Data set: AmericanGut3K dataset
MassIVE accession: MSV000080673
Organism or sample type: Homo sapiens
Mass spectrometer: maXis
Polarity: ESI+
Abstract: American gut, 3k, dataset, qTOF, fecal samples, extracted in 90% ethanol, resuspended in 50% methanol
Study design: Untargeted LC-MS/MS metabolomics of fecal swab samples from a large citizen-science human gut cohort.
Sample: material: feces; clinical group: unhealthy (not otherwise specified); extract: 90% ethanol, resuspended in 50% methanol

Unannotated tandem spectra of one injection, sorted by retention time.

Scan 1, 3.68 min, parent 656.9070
ion 87.0426: 8
ion 89.0583: 65
ion 90.0631: 11
ion 117.0897: 10
ion 133.0849: 100
ion 144.0752: 13
ion 146.0999: 10
ion 177.1106: 59
ion 188.1008: 11
ion 210.1158: 9
ion 219.1123: 8
ion 221.1365: 27
ion 232.1290: 12
ion 254.1485: 18
ion 257.1276: 8
ion 265.1624: 21
ion 318.2067: 8
ion 339.7132: 10
ion 375.2003: 9
ion 447.1710: 8
ion 534.2520: 8
ion 655.3498: 49

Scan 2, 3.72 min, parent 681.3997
ion 89.0598: 100
ion 90.0630: 13
ion 102.0700: 10
ion 117.0888: 22
ion 124.0798: 10
ion 133.0857: 69
ion 144.0770: 17
ion 155.0711: 10
ion 177.1107: 57
ion 178.1143: 12
ion 199.1246: 20
ion 210.1130: 25
ion 221.1356: 42
ion 239.1457: 13
ion 254.1373: 13
ion 276.1547: 23
ion 296.1943: 13
ion 298.1698: 12
ion 670.4147: 10
ion 678.8692: 12
ion 678.9126: 19
ion 679.4292: 16

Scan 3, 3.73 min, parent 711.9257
ion 80.0570: 8
ion 87.0419: 8
ion 89.0598: 45
ion 133.0858: 43
ion 144.0736: 6
ion 166.0902: 13
ion 177.1115: 27
ion 188.1020: 9
ion 252.1654: 6
ion 265.1616: 5
ion 298.1707: 9
ion 428.2831: 7
ion 567.3088: 9
ion 700.9257: 22
ion 701.4309: 16
ion 703.4127: 27
ion 703.7720: 6
ion 703.9140: 13
ion 709.4468: 40
ion 709.9520: 39
ion 710.3708: 6
ion 711.9239: 100

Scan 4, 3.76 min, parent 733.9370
ion 89.0584: 39
ion 90.0608: 7
ion 102.0652: 5
ion 133.0841: 22
ion 166.0947: 6
ion 168.1052: 5
ion 177.1082: 12
ion 221.1380: 11
ion 222.1418: 7
ion 254.0786: 7
ion 487.2521: 5
ion 598.0835: 6
ion 652.9474: 7
ion 722.9462: 20
ion 723.4565: 7
ion 723.9537: 13
ion 725.4321: 17
ion 725.9342: 11
ion 726.4291: 19
ion 731.4603: 59
ion 731.9575: 23
ion 733.9367: 100

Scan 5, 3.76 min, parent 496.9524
ion 87.0461: 11
ion 89.0595: 58
ion 102.0675: 23
ion 124.0809: 9
ion 133.0853: 100
ion 144.0774: 57
ion 146.0899: 19
ion 155.0985: 15
ion 166.0886: 55
ion 177.1104: 53
ion 188.0970: 34
ion 199.1226: 28
ion 207.0520: 11
ion 210.1138: 12
ion 221.1366: 28
ion 232.1315: 27
ion 235.7964: 11
ion 254.1387: 8
ion 276.1547: 9
ion 349.1871: 9
ion 397.2297: 11
ion 491.2729: 13

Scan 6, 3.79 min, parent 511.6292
ion 89.0593: 79
ion 102.0666: 14
ion 117.0904: 8
ion 124.0796: 35
ion 131.0700: 7
ion 133.0855: 100
ion 144.0742: 19
ion 146.0938: 21
ion 155.0946: 12
ion 166.0909: 25
ion 177.1113: 27
ion 188.1018: 44
ion 193.1142: 8
ion 199.1233: 10
ion 210.1150: 23
ion 215.1264: 17
ion 221.1386: 19
ion 232.1250: 12
ion 254.1403: 8
ion 276.1553: 7
ion 353.2163: 7
ion 505.9566: 8

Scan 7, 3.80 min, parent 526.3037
ion 89.0603: 100
ion 90.0610: 13
ion 102.0660: 15
ion 117.0906: 19
ion 133.0843: 49
ion 144.0735: 17
ion 147.0384: 14
ion 155.1060: 15
ion 166.0467: 14
ion 166.0901: 53
ion 177.1123: 65
ion 188.1014: 30
ion 210.1146: 37
ion 221.1394: 50
ion 232.1264: 33
ion 243.1522: 14
ion 254.1389: 29
ion 265.1622: 25
ion 276.1555: 18
ion 279.8188: 32
ion 323.8524: 24
ion 520.9645: 17

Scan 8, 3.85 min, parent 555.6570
ion 89.0604: 100
ion 90.0608: 15
ion 124.0801: 13
ion 133.0858: 90
ion 144.0777: 16
ion 147.0359: 13
ion 177.1113: 48
ion 188.1010: 52
ion 210.1181: 44
ion 215.1283: 14
ion 219.1184: 18
ion 221.1409: 22
ion 254.1436: 40
ion 259.1563: 14
ion 265.1505: 24
ion 276.1512: 15
ion 323.8507: 14
ion 393.2213: 15
ion 525.2849: 13
ion 548.6714: 13
ion 549.9821: 18
ion 550.3217: 13

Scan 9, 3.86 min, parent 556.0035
ion 80.0547: 10
ion 87.0420: 12
ion 89.0589: 97
ion 102.0672: 21
ion 117.0907: 10
ion 124.0808: 23
ion 133.0844: 100
ion 144.0766: 17
ion 146.0928: 15
ion 166.0894: 24
ion 168.1048: 14
ion 177.1113: 75
ion 188.1031: 32
ion 199.1238: 22
ion 210.1180: 17
ion 215.1258: 19
ion 219.1208: 10
ion 221.1371: 40
ion 232.1263: 21
ion 243.1501: 13
ion 254.1427: 15
ion 265.1659: 16

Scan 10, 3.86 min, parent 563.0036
ion 87.0450: 19
ion 89.0596: 90
ion 102.0670: 16
ion 124.0775: 16
ion 125.0933: 12
ion 133.0853: 100
ion 144.0746: 30
ion 146.0923: 20
ion 166.0890: 48
ion 177.1106: 100
ion 188.1035: 32
ion 199.0939: 13
ion 199.1267: 15
ion 210.1137: 20
ion 221.1375: 50
ion 232.1297: 19
ion 233.7903: 14
ion 254.1425: 22
ion 265.1622: 20
ion 277.0922: 16
ion 298.1675: 15
ion 561.0122: 13

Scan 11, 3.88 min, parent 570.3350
ion 87.0420: 15
ion 89.0597: 78
ion 90.0641: 12
ion 102.0662: 16
ion 131.0670: 13
ion 133.0845: 95
ion 134.0885: 18
ion 144.0784: 13
ion 155.0972: 27
ion 166.0938: 22
ion 168.1060: 18
ion 177.1110: 100
ion 188.1052: 20
ion 199.1294: 12
ion 210.1142: 19
ion 221.1359: 23
ion 232.1303: 17
ion 254.1436: 25
ion 309.1723: 12
ion 562.9825: 13
ion 564.6599: 14
ion 570.3267: 22

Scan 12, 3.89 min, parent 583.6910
ion 89.0597: 69
ion 102.0667: 9
ion 124.0821: 17
ion 133.0857: 100
ion 144.0768: 19
ion 155.0991: 13
ion 166.0893: 11
ion 168.1047: 12
ion 177.1113: 59
ion 188.1033: 14
ion 199.1273: 10
ion 210.1168: 18
ion 221.1394: 45
ion 232.1272: 19
ion 243.1489: 10
ion 254.1409: 8
ion 265.1460: 10
ion 265.1669: 12
ion 279.8187: 9
ion 301.8447: 12
ion 578.0171: 12
ion 583.6890: 9

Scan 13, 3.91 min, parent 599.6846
ion 80.0544: 33
ion 89.0596: 100
ion 124.0790: 15
ion 133.0841: 96
ion 144.0783: 27
ion 166.0884: 59
ion 177.1105: 80
ion 178.1183: 20
ion 219.1226: 17
ion 221.1340: 19
ion 222.1443: 17
ion 232.1280: 30
ion 276.1512: 26
ion 301.1632: 14
ion 579.3152: 19
ion 592.3444: 19
ion 592.6987: 15
ion 593.6911: 18
ion 593.9945: 17
ion 594.3456: 29
ion 594.6775: 15
ion 598.0344: 32

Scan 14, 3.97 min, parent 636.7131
ion 80.0530: 12
ion 87.0369: 10
ion 89.0598: 84
ion 102.0675: 23
ion 117.0901: 16
ion 124.0811: 34
ion 133.0851: 100
ion 144.0739: 16
ion 146.0951: 13
ion 155.1007: 16
ion 166.0885: 22
ion 177.1122: 82
ion 178.1114: 15
ion 199.1250: 42
ion 221.1368: 55
ion 265.1522: 15
ion 310.7385: 11
ion 317.1967: 11
ion 481.2415: 12
ion 630.3732: 10
ion 633.3601: 10
ion 634.3771: 20

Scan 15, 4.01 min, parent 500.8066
ion 80.0531: 8
ion 89.0578: 59
ion 102.0652: 9
ion 120.0762: 11
ion 124.0834: 29
ion 133.0846: 100
ion 144.0777: 9
ion 146.0980: 20
ion 155.0985: 36
ion 166.0892: 21
ion 168.1096: 10
ion 177.1156: 20
ion 188.1027: 9
ion 190.1243: 10
ion 199.1362: 20
ion 221.1138: 11
ion 221.1386: 16
ion 232.1239: 11
ion 283.1740: 11
ion 345.1430: 23
ion 347.1623: 9
ion 375.1920: 8

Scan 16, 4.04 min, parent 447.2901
ion 79.0509: 2
ion 126.0916: 2
ion 128.0672: 5
ion 147.1188: 3
ion 156.0980: 3
ion 158.9768: 2
ion 161.1290: 7
ion 171.7937: 3
ion 235.1456: 3
ion 297.1771: 3
ion 302.0063: 2
ion 345.1856: 3
ion 351.1764: 3
ion 401.1303: 3
ion 401.7213: 3
ion 424.8149: 3
ion 428.3197: 38
ion 429.3165: 15
ion 431.3322: 4
ion 432.6814: 3
ion 445.2475: 5
ion 447.2912: 100

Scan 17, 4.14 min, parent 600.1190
ion 80.0551: 22
ion 87.0415: 19
ion 89.0601: 100
ion 102.0674: 22
ion 111.0718: 12
ion 117.0932: 7
ion 124.0814: 27
ion 133.0852: 89
ion 144.0783: 13
ion 151.1136: 7
ion 156.1073: 7
ion 164.1030: 9
ion 177.1125: 65
ion 178.1163: 9
ion 199.1285: 13
ion 215.1405: 8
ion 221.1363: 31
ion 232.1325: 8
ion 243.1505: 14
ion 265.1589: 13
ion 287.1190: 9
ion 437.2327: 13

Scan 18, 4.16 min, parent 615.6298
ion 87.0458: 25
ion 89.0583: 100
ion 124.0795: 59
ion 133.0850: 62
ion 146.0930: 18
ion 155.1001: 26
ion 173.0886: 12
ion 175.0969: 13
ion 177.1108: 61
ion 178.1109: 16
ion 180.0997: 16
ion 199.1014: 13
ion 199.1275: 27
ion 221.1346: 32
ion 229.8148: 14
ion 232.1290: 20
ion 245.9310: 24
ion 264.9333: 19
ion 301.8449: 16
ion 541.9677: 12
ion 562.7339: 14
ion 613.3610: 25

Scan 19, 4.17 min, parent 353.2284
ion 147.1150: 2
ion 155.0674: 3
ion 175.1151: 3
ion 185.0263: 2
ion 195.1055: 2
ion 203.1133: 2
ion 207.1179: 2
ion 244.1545: 2
ion 259.1212: 2
ion 271.1455: 3
ion 291.0846: 2
ion 301.0526: 2
ion 305.1223: 4
ion 309.1200: 2
ion 328.1396: 2
ion 329.1482: 4
ion 337.1524: 3
ion 341.1420: 2
ion 345.2970: 2
ion 351.1696: 3
ion 351.2200: 3
ion 353.2290: 100

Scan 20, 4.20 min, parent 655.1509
ion 80.0524: 12
ion 89.0582: 46
ion 124.0798: 34
ion 133.0861: 100
ion 134.0924: 10
ion 144.0738: 9
ion 155.0961: 14
ion 168.1050: 16
ion 175.0938: 12
ion 177.1134: 85
ion 199.1211: 9
ion 221.1396: 11
ion 229.1568: 9
ion 234.1486: 13
ion 265.1426: 12
ion 338.7214: 10
ion 343.1570: 10
ion 397.2484: 16
ion 503.3140: 9
ion 546.3209: 10
ion 635.3566: 9
ion 652.3740: 11

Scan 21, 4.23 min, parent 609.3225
ion 89.0579: 30
ion 102.0669: 26
ion 133.0837: 16
ion 148.0781: 16
ion 149.0764: 16
ion 150.0933: 21
ion 166.0866: 100
ion 168.1031: 30
ion 199.1221: 17
ion 221.1364: 13
ion 273.1571: 15
ion 291.1678: 71
ion 293.1834: 40
ion 294.1819: 29
ion 341.1596: 18
ion 394.1764: 13
ion 488.2355: 17
ion 589.3005: 26
ion 589.7523: 14
ion 590.3059: 16
ion 606.3086: 14
ion 607.3123: 30

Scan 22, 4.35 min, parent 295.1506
ion 93.0676: 6
ion 95.0852: 14
ion 96.0886: 4
ion 105.0688: 6
ion 135.1219: 9
ion 150.9951: 4
ion 153.1269: 6
ion 161.0529: 5
ion 177.1268: 5
ion 182.0949: 6
ion 209.0688: 5
ion 231.1071: 6
ion 235.1288: 11
ion 237.1090: 7
ion 240.1293: 8
ion 254.1196: 9
ion 259.2091: 6
ion 272.0060: 6
ion 275.1935: 4
ion 276.2102: 11
ion 293.1397: 8
ion 295.1486: 100

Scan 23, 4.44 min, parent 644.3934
ion 80.0548: 30
ion 87.0423: 14
ion 89.0597: 62
ion 102.0662: 15
ion 117.0903: 13
ion 124.0794: 30
ion 133.0851: 100
ion 146.0950: 26
ion 155.1000: 12
ion 166.0918: 11
ion 168.1067: 15
ion 175.0962: 12
ion 177.1118: 32
ion 199.1244: 24
ion 221.1401: 24
ion 301.1548: 28
ion 429.1671: 17
ion 431.1788: 12
ion 516.2344: 49
ion 517.2338: 17
ion 641.3232: 31
ion 642.3240: 13

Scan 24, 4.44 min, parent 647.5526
ion 80.0547: 17
ion 87.0457: 13
ion 89.0589: 75
ion 102.0665: 11
ion 111.0736: 16
ion 117.0920: 12
ion 124.0800: 17
ion 133.0846: 100
ion 144.0767: 10
ion 146.0908: 10
ion 155.0999: 12
ion 166.0893: 11
ion 168.1070: 13
ion 177.1109: 52
ion 188.0984: 10
ion 190.1196: 9
ion 199.1236: 37
ion 221.1363: 21
ion 232.1309: 13
ion 243.1502: 10
ion 265.1612: 15
ion 309.1940: 9

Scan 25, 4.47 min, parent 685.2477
ion 80.0543: 61
ion 87.0427: 26
ion 89.0597: 64
ion 102.0675: 46
ion 124.0807: 88
ion 133.0856: 95
ion 137.0623: 13
ion 146.0937: 33
ion 164.1081: 25
ion 168.1117: 17
ion 177.1103: 100
ion 190.1167: 19
ion 212.1405: 11
ion 221.1374: 61
ion 229.8081: 15
ion 254.1504: 12
ion 265.1646: 19
ion 273.1600: 12
ion 408.7538: 14
ion 425.2504: 21
ion 459.2901: 13
ion 481.2483: 15

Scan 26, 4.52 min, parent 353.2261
ion 115.0517: 10
ion 120.0486: 7
ion 121.1010: 8
ion 155.0686: 8
ion 165.0854: 7
ion 168.0463: 8
ion 192.0943: 8
ion 209.1292: 6
ion 227.1129: 12
ion 249.0683: 5
ion 251.1571: 8
ion 259.1859: 5
ion 296.1533: 5
ion 306.9942: 9
ion 313.1233: 7
ion 329.3608: 9
ion 331.1537: 7
ion 335.1144: 6
ion 335.2157: 7
ion 351.2164: 7
ion 353.2292: 100

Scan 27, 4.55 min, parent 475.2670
ion 128.1161: 9
ion 131.0771: 8
ion 147.0798: 8
ion 157.1054: 8
ion 204.0911: 9
ion 211.1673: 9
ion 215.1327: 9
ion 219.1408: 8
ion 233.2250: 11
ion 237.0737: 8
ion 278.0166: 9
ion 285.1592: 8
ion 293.2159: 8
ion 331.1791: 8
ion 341.1727: 23
ion 342.1750: 15
ion 366.1898: 10
ion 375.3257: 8
ion 397.2773: 8
ion 456.3375: 10
ion 459.8257: 8
ion 475.2664: 100

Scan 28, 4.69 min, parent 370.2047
ion 81.0697: 8
ion 83.0838: 14
ion 93.0728: 9
ion 113.0270: 10
ion 132.0081: 8
ion 135.1131: 7
ion 145.0983: 8
ion 147.1139: 12
ion 148.0765: 9
ion 160.0869: 9
ion 170.0758: 8
ion 174.0222: 9
ion 175.1160: 10
ion 221.1371: 8
ion 244.9209: 7
ion 264.1731: 13
ion 276.9600: 10
ion 310.1833: 12
ion 338.6528: 9
ion 358.0088: 9
ion 363.1069: 8
ion 370.2073: 100

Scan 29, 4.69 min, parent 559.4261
ion 89.0589: 23
ion 117.0600: 13
ion 117.0901: 48
ion 121.1045: 13
ion 133.0849: 22
ion 146.1003: 16
ion 151.1514: 20
ion 175.1328: 59
ion 177.1145: 22
ion 187.1214: 14
ion 189.1666: 16
ion 197.0937: 18
ion 205.0389: 19
ion 221.1368: 16
ion 233.1793: 15
ion 249.1758: 13
ion 280.1047: 15
ion 291.2199: 25
ion 506.0607: 14
ion 541.3952: 100
ion 542.3954: 35
ion 559.4186: 35

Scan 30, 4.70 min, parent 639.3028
ion 89.0602: 6
ion 188.1062: 6
ion 238.1283: 4
ion 269.1287: 4
ion 273.1279: 5
ion 273.1699: 4
ion 285.1252: 5
ion 301.1537: 33
ion 302.1596: 11
ion 303.1330: 5
ion 328.1353: 11
ion 329.1467: 4
ion 341.1482: 4
ion 362.1198: 4
ion 371.1623: 4
ion 429.1691: 20
ion 431.1843: 20
ion 432.1858: 7
ion 516.2281: 13
ion 517.2350: 4
ion 637.2847: 25
ion 639.3029: 100

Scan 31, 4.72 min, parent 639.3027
ion 79.0573: 11
ion 141.0476: 12
ion 177.1121: 11
ion 197.1303: 12
ion 230.1375: 15
ion 242.1302: 12
ion 283.1430: 10
ion 285.1224: 14
ion 288.1456: 17
ion 301.1564: 51
ion 401.1703: 13
ion 429.1572: 18
ion 431.1682: 22
ion 516.2324: 31
ion 521.3021: 21
ion 530.2299: 12
ion 635.3873: 12
ion 636.2948: 12
ion 637.2309: 15
ion 637.2784: 31
ion 637.3489: 13
ion 639.3009: 100

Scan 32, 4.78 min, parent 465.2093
ion 80.0546: 6
ion 87.0432: 6
ion 95.0838: 10
ion 107.0770: 6
ion 131.0841: 6
ion 133.0990: 10
ion 139.1053: 6
ion 145.0996: 6
ion 171.0660: 6
ion 205.1415: 6
ion 223.1692: 8
ion 228.1138: 6
ion 278.2366: 6
ion 294.0240: 7
ion 295.1444: 6
ion 297.1906: 8
ion 325.2119: 7
ion 361.0904: 6
ion 399.1577: 8
ion 405.1852: 10
ion 435.1625: 7
ion 465.2121: 100

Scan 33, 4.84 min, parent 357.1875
ion 81.0628: 5
ion 95.0828: 6
ion 123.0795: 5
ion 125.0924: 4
ion 141.0664: 6
ion 161.1283: 4
ion 195.1315: 6
ion 218.1017: 7
ion 231.0923: 4
ion 237.1756: 6
ion 275.1347: 7
ion 295.2103: 5
ion 301.2196: 5
ion 318.1708: 5
ion 320.2309: 7
ion 339.2326: 5
ion 341.2660: 8
ion 353.1660: 5
ion 355.1254: 4
ion 357.1864: 100

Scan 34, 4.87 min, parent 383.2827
ion 133.0872: 3
ion 145.1013: 2
ion 171.1367: 100
ion 172.1431: 11
ion 365.2555: 16

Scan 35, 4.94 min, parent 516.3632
ion 89.0593: 3
ion 133.0850: 5
ion 171.1369: 100
ion 172.1400: 9
ion 177.1100: 3
ion 497.3320: 23
ion 498.3351: 5
ion 514.3575: 26

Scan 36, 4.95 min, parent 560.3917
ion 89.0596: 4
ion 133.0857: 4
ion 171.1373: 100
ion 172.1402: 7
ion 177.1105: 2
ion 541.3574: 19
ion 542.3606: 6
ion 558.3840: 38
ion 560.3893: 3

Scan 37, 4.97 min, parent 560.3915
ion 89.0587: 6
ion 133.0847: 6
ion 171.1375: 100
ion 172.1407: 11
ion 177.1137: 2
ion 303.2123: 2
ion 541.3604: 21
ion 542.3616: 8
ion 558.3840: 46
ion 560.3892: 3

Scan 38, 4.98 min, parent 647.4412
ion 89.0594: 8
ion 133.0853: 7
ion 171.1370: 100
ion 172.1399: 9
ion 177.1115: 2
ion 303.2154: 3
ion 629.4117: 19
ion 630.4120: 8
ion 647.4406: 31

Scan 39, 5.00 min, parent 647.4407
ion 89.0592: 7
ion 133.0851: 8
ion 171.1370: 100
ion 172.1411: 10
ion 177.1110: 2
ion 629.4088: 13
ion 630.4086: 3
ion 647.4393: 24

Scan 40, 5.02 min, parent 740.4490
ion 171.1371: 6
ion 172.1404: 2
ion 327.2096: 1
ion 391.1517: 1
ion 595.3252: 3
ion 736.5051: 2
ion 737.5090: 1
ion 740.4497: 100

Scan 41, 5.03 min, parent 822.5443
ion 89.0600: 4
ion 133.0844: 13
ion 134.0868: 2
ion 171.1371: 100
ion 172.1439: 10
ion 177.1123: 3
ion 215.1653: 3
ion 303.2128: 3
ion 700.4272: 2
ion 719.9480: 2
ion 805.5207: 4
ion 822.5489: 52

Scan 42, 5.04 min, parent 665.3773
ion 142.1377: 3
ion 145.0504: 3
ion 171.1583: 3
ion 290.1345: 3
ion 305.1481: 3
ion 313.1530: 3
ion 322.1540: 3
ion 343.1311: 6
ion 349.1861: 4
ion 369.1546: 3
ion 464.1360: 3
ion 489.3381: 5
ion 521.2617: 5
ion 539.2681: 3
ion 589.3572: 3
ion 590.1073: 3
ion 605.1619: 3
ion 607.3645: 9
ion 647.3526: 3
ion 663.2880: 4
ion 663.3840: 3
ion 665.3715: 100

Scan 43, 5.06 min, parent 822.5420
ion 89.0602: 34
ion 99.0428: 10
ion 143.0828: 10
ion 144.0924: 11
ion 146.0576: 10
ion 168.0798: 12
ion 171.1365: 100
ion 172.1344: 14
ion 217.1356: 10
ion 303.2268: 13
ion 341.1771: 10
ion 353.1714: 11
ion 429.2272: 13
ion 455.1564: 10
ion 467.2281: 12
ion 581.7965: 10
ion 585.3096: 10
ion 677.8969: 10
ion 691.7070: 10
ion 805.5187: 14
ion 818.4464: 12
ion 822.5468: 52

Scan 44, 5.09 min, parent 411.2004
ion 89.0544: 7
ion 97.0989: 6
ion 107.0855: 6
ion 120.0819: 6
ion 171.1418: 13
ion 172.1363: 7
ion 181.1259: 6
ion 229.1499: 6
ion 291.1571: 6
ion 331.2260: 6
ion 343.1313: 16
ion 349.1952: 6
ion 351.1815: 15
ion 372.2603: 6
ion 385.1982: 18
ion 393.2068: 8
ion 395.3496: 6
ion 409.1526: 7
ion 409.1860: 8
ion 409.2292: 32
ion 409.2966: 11
ion 411.2011: 100

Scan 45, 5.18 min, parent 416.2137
ion 107.0842: 2
ion 119.0851: 100
ion 120.0869: 5
ion 129.0557: 3
ion 135.0813: 13
ion 136.0834: 2
ion 147.0661: 6
ion 416.2155: 6

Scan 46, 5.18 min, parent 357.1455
ion 83.0861: 7
ion 125.0965: 6
ion 149.1278: 7
ion 163.0685: 10
ion 164.1326: 9
ion 179.1421: 7
ion 197.0105: 6
ion 211.1377: 7
ion 221.1163: 7
ion 223.1683: 6
ion 236.1461: 6
ion 284.1392: 6
ion 289.0779: 7
ion 313.1848: 7
ion 315.2014: 5
ion 329.2416: 6
ion 331.1813: 8
ion 332.1958: 13
ion 333.1882: 11
ion 340.3110: 7
ion 341.2453: 11
ion 357.1438: 100

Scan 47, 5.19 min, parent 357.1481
ion 86.0994: 9
ion 91.0552: 16
ion 133.0289: 8
ion 139.1126: 5
ion 144.0882: 5
ion 149.1317: 6
ion 162.1358: 6
ion 163.1495: 9
ion 165.1660: 8
ion 199.0840: 5
ion 257.1910: 6
ion 263.2366: 5
ion 273.1174: 6
ion 286.2474: 9
ion 291.1511: 7
ion 332.1986: 18
ion 333.2063: 7
ion 337.6761: 7
ion 338.2350: 9
ion 347.8642: 11
ion 355.2329: 7
ion 357.1461: 100

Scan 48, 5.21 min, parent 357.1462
ion 85.1005: 8
ion 91.0522: 7
ion 109.1038: 8
ion 179.0273: 6
ion 183.1362: 7
ion 213.1631: 8
ion 232.1316: 8
ion 240.2035: 7
ion 245.1344: 7
ion 256.1140: 8
ion 259.2012: 6
ion 274.1275: 6
ion 277.1646: 5
ion 309.2166: 7
ion 314.1875: 13
ion 314.3912: 8
ion 321.2747: 12
ion 332.2000: 18
ion 333.1950: 19
ion 341.2363: 8
ion 355.2644: 8
ion 357.1498: 100

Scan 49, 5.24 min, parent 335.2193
ion 135.0736: 9
ion 145.0634: 11
ion 151.0626: 6
ion 157.9525: 9
ion 165.1573: 6
ion 225.0640: 7
ion 227.2037: 6
ion 242.2423: 6
ion 257.1313: 8
ion 293.2329: 7
ion 319.1507: 5
ion 333.1921: 11
ion 335.2209: 100

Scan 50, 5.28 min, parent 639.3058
ion 155.0058: 13
ion 157.1047: 13
ion 171.0059: 12
ion 199.1461: 31
ion 200.1471: 24
ion 215.1295: 11
ion 229.1486: 11
ion 259.1717: 17
ion 325.2518: 14
ion 339.2015: 12
ion 339.2527: 15
ion 399.1993: 12
ion 459.2297: 17
ion 475.1897: 14
ion 579.2793: 31
ion 580.2856: 12
ion 581.2514: 29
ion 582.4106: 13
ion 637.2824: 13
ion 637.3408: 14
ion 637.3989: 13
ion 639.3027: 100

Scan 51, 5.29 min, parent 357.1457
ion 81.0683: 4
ion 95.0829: 6
ion 105.0657: 3
ion 133.0658: 6
ion 149.0616: 5
ion 150.1287: 3
ion 158.1127: 4
ion 159.1145: 4
ion 167.0766: 4
ion 174.1373: 3
ion 180.0028: 3
ion 200.1523: 5
ion 253.2237: 7
ion 277.2136: 5
ion 315.1575: 5
ion 315.1822: 5
ion 331.1914: 5
ion 332.1921: 3
ion 341.2404: 5
ion 355.2464: 4
ion 355.2766: 4
ion 357.1482: 100

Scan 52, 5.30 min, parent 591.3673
ion 79.0537: 47
ion 102.0681: 60
ion 133.1004: 56
ion 145.1029: 46
ion 155.0986: 47
ion 167.1418: 60
ion 168.1068: 46
ion 172.1266: 61
ion 200.1497: 58
ion 213.1263: 53
ion 215.1273: 51
ion 273.1738: 75
ion 275.2057: 67
ion 303.2457: 61
ion 317.2097: 56
ion 333.2068: 47
ion 410.3458: 56
ion 475.4966: 51
ion 507.2966: 56
ion 544.3152: 70
ion 545.3543: 100
ion 557.2417: 56

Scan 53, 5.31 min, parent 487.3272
ion 119.0881: 18
ion 149.1309: 22
ion 163.1109: 15
ion 177.1617: 14
ion 215.1769: 14
ion 241.1944: 13
ion 247.1572: 19
ion 258.9646: 15
ion 288.9953: 14
ion 307.1929: 20
ion 361.0663: 13
ion 383.0996: 14
ion 401.1660: 20
ion 413.2531: 14
ion 419.1707: 22
ion 437.1908: 17
ion 442.1439: 19
ion 442.2049: 15
ion 444.1496: 22
ion 469.3191: 14
ion 485.2807: 17
ion 487.3257: 100

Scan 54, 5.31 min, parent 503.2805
ion 89.0563: 8
ion 119.0864: 7
ion 133.9701: 12
ion 149.0909: 8
ion 177.1663: 9
ion 194.1657: 8
ion 197.0721: 9
ion 230.1668: 8
ion 232.1305: 8
ion 249.0587: 10
ion 254.1448: 8
ion 261.0478: 8
ion 271.2034: 8
ion 307.2015: 11
ion 335.1281: 8
ion 412.3151: 7
ion 447.3406: 10
ion 487.2573: 9
ion 492.1188: 9
ion 500.3283: 17
ion 501.2988: 9
ion 503.2844: 100

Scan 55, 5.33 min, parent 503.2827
ion 89.0460: 8
ion 119.0839: 12
ion 125.1325: 7
ion 163.0772: 7
ion 175.1459: 9
ion 187.1458: 12
ion 204.0262: 7
ion 277.2218: 6
ion 279.1591: 7
ion 367.2128: 7
ion 400.2382: 6
ion 415.2463: 8
ion 427.0431: 6
ion 427.2375: 15
ion 457.2827: 25
ion 487.2423: 7
ion 488.2627: 7
ion 490.2383: 6
ion 500.3409: 7
ion 501.3022: 28
ion 501.3629: 7
ion 503.2827: 100

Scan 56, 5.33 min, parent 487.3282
ion 121.0678: 14
ion 121.1013: 16
ion 133.1036: 22
ion 151.0712: 11
ion 161.1328: 11
ion 173.1269: 20
ion 223.1785: 13
ion 229.1607: 13
ion 237.1408: 11
ion 247.1634: 16
ion 379.1883: 14
ion 413.2598: 22
ion 416.7463: 13
ion 417.1331: 11
ion 419.1662: 25
ion 421.1309: 16
ion 426.1302: 13
ion 437.1879: 12
ion 444.1457: 13
ion 460.2012: 11
ion 485.3147: 24
ion 487.3235: 100

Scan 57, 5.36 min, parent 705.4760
ion 93.0695: 3
ion 119.0883: 5
ion 135.1171: 6
ion 149.1337: 5
ion 161.1321: 4
ion 163.1446: 5
ion 181.1200: 4
ion 189.1552: 3
ion 195.1377: 4
ion 207.1358: 4
ion 215.1774: 4
ion 221.1561: 4
ion 229.1924: 3
ion 243.2145: 5
ion 261.1859: 4
ion 339.2704: 5
ion 357.2264: 3
ion 357.2778: 100
ion 358.2809: 23
ion 369.1400: 4
ion 375.2887: 13
ion 376.2991: 3

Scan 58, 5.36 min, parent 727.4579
ion 177.1129: 4
ion 241.1193: 3
ion 265.1047: 4
ion 315.1964: 4
ion 323.2500: 6
ion 324.2623: 6
ion 357.2815: 5
ion 358.2796: 10
ion 381.2083: 3
ion 410.3267: 4
ion 411.3193: 4
ion 413.2679: 4
ion 415.2811: 100
ion 416.2862: 21
ion 433.2889: 20
ion 434.2924: 8
ion 520.2961: 3
ion 669.3482: 4
ion 685.8226: 4
ion 703.3135: 3
ion 724.3143: 4
ion 725.3547: 8

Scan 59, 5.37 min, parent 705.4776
ion 133.0837: 7
ion 175.1504: 6
ion 195.1407: 4
ion 203.1749: 3
ion 215.1413: 4
ion 247.1702: 8
ion 248.1732: 4
ion 249.1818: 5
ion 275.1987: 4
ion 277.1971: 4
ion 319.2396: 4
ion 321.2530: 4
ion 337.2503: 8
ion 339.2677: 8
ion 355.2591: 19
ion 356.2680: 5
ion 357.2788: 100
ion 358.2809: 25
ion 359.2844: 5
ion 373.2743: 23
ion 374.2851: 4
ion 375.2895: 15

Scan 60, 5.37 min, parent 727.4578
ion 99.0785: 3
ion 120.0883: 3
ion 127.1116: 4
ion 159.0910: 3
ion 188.1087: 4
ion 230.1993: 3
ion 270.2164: 4
ion 323.2498: 5
ion 335.2172: 4
ion 357.2730: 7
ion 358.2751: 4
ion 358.8499: 4
ion 413.2661: 41
ion 414.2732: 8
ion 415.2800: 100
ion 416.2901: 19
ion 417.2926: 7
ion 433.2937: 9
ion 487.2309: 4
ion 666.3237: 3
ion 724.3143: 4
ion 725.3323: 9
